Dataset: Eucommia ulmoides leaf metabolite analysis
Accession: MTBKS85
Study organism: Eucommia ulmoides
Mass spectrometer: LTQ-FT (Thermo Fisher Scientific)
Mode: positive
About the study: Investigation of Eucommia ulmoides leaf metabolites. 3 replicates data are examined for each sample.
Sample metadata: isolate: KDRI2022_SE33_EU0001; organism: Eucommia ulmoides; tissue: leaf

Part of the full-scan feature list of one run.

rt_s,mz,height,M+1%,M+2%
2444,1068.598,1.6e4,56,-
2444,1254.597,1.4e4,-,-
2446,658.352,3.0e4,-,-
2446,692.374,2.7e4,40,-
2452,692.354,4.1e4,35,-
2452,697.309,3.5e4,45,12
2452,551.283,1.9e4,-,-
2452,779.420,1.6e4,-,-
2452,698.332,1.5e4,-,-
2452,639.310,1.3e4,32,-
2454,657.349,7.1e4,-,-
2454,834.450,4.2e4,38,-
2454,839.405,2.8e4,52,-
2454,925.478,2.5e4,-,-
2454,640.341,2.1e4,-,-
2454,920.523,2.1e4,-,-
2454,799.413,1.9e4,-,-
2454,697.358,1.4e4,-,-
2458,811.921,1.6e4,-,-
2461,788.480,5.2e4,58,-
2461,377.042,3.1e4,-,-
2461,950.498,2.1e4,42,-
2461,955.453,1.6e4,55,-
2461,735.432,1.5e4,42,-
2462,793.436,6.4e4,56,-
2462,793.393,1.5e4,58,-
2464,507.296,2.2e4,-,-
2464,793.421,1.5e4,79,-
2464,651.338,1.5e4,46,-
2465,1296.606,3.5e4,73,-
2465,709.308,2.3e4,43,-
2467,235.181,7.9e4,23,-
2467,669.348,3.1e4,46,-
2467,704.353,1.7e4,39,-
2469,709.329,2.7e4,38,-
2470,704.374,1.6e4,55,-
2472,811.410,5.6e4,56,-
2472,811.396,2.0e4,-,-
2472,851.387,1.8e4,-,-
2472,846.432,1.7e4,71,-
2472,846.402,1.6e4,59,-
2472,851.357,1.6e4,45,-
2472,811.368,1.5e4,53,-
2472,649.359,1.4e4,-,-
2474,625.320,2.4e4,32,-
2476,936.518,7.8e4,49,18
2476,941.473,5.8e4,46,-
2478,936.497,1.5e4,71,-
2478,721.341,1.4e4,-,-
2478,936.460,1.3e4,58,-
2481,883.471,2.8e4,37,-
2483,923.463,1.6e4,-,-
2483,918.508,1.5e4,-,-
2484,1032.533,7.5e4,54,-
2484,679.331,3.4e4,-,-
2484,674.376,3.0e4,-,-
2484,964.514,2.5e4,50,-
2484,969.469,1.9e4,48,-
2486,311.995,1.6e4,-,-
2486,1048.454,1.4e4,53,-
2488,308.001,5.4e4,-,-
2489,957.469,6.2e4,55,11
2489,809.431,4.9e4,55,74
2489,380.032,4.0e4,-,-
2489,1296.607,3.1e4,66,25
2489,957.446,2.0e4,31,-
2489,379.039,2.0e4,18,-
2489,952.453,1.9e4,43,-
2489,680.334,1.7e4,-,-
2491,804.476,4.3e4,54,16
2491,922.502,1.5e4,30,-
2493,779.405,1.8e4,34,-
2493,774.450,1.5e4,-,-
2494,779.420,7.5e4,35,7
2494,1037.610,2.0e4,-,-
2494,1030.488,1.7e4,48,-
2494,899.466,1.5e4,-,-
2494,779.380,1.3e4,47,-
2496,774.465,6.7e4,34,-
2496,597.328,2.2e4,52,-
2496,1030.447,1.6e4,51,-
2496,721.417,1.3e4,-,-
2500,1055.548,2.7e4,52,-
2501,637.320,2.3e4,44,13
2501,540.947,1.6e4,-,-
2503,1048.528,6.1e4,54,14
2503,1036.607,4.0e4,-,-
2503,1041.562,3.9e4,53,23
2503,939.458,2.0e4,50,-
2503,934.502,1.6e4,76,-
2503,1001.569,1.3e4,60,-
2506,811.447,1.5e4,50,-
2508,377.042,2.6e4,-,-
2508,1172.602,1.6e4,85,-
2510,540.947,1.6e4,-,-
2513,1044.533,1.9e4,48,-
2519,790.418,5.5e4,45,10
2519,795.400,4.9e4,33,-
2519,790.445,4.8e4,38,-
2519,795.373,4.7e4,44,-
